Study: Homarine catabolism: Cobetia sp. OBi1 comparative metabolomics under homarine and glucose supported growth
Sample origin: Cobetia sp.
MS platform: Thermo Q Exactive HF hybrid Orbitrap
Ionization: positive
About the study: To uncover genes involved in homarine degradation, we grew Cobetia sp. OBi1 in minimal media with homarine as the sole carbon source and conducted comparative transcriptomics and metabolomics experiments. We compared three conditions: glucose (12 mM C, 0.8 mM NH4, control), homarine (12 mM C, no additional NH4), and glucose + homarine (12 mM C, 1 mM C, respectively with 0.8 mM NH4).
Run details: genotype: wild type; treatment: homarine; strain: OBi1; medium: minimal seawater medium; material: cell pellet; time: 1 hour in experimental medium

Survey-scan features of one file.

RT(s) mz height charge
145 132.965 9.6e3 -
145 443.031 8.6e3 -
146 298.097 7.8e4 -
146 411.989 6.8e4 -
146 250.051 3.3e4 -
146 400.992 3.1e4 -
146 354.051 3.0e4 -
146 139.050 2.1e4 -
146 386.976 1.8e4 -
146 107.967 1.7e4 -
146 445.165 1.4e4 -
146 128.071 1.2e4 -
146 219.899 1.0e4 -
146 237.946 1.0e4 -
146 239.944 1.0e4 -
146 120.091 9.8e3 -
146 174.185 9.5e3 -
146 117.066 9.4e3 -
146 444.867 9.1e3 -
146 718.537 9.0e3 -
146 473.265 8.2e3 -
146 326.844 8.0e3 -
147 397.974 2.4e4 -
147 193.095 1.5e4 -
147 166.059 1.2e4 -
147 442.869 8.4e3 -
148 252.940 2.1e4 -
148 208.181 1.2e4 -
148 207.018 8.7e3 -
149 192.889 8.7e3 -
149 312.910 8.0e3 -
151 128.954 3.2e4 -
151 234.918 1.5e4 -
151 170.970 1.0e4 -
151 221.897 9.1e3 -
151 130.050 8.0e3 -
152 117.139 1.1e4 -
152 716.522 1.0e4 -
152 114.128 9.1e3 -
154 120.066 1.5e4 -
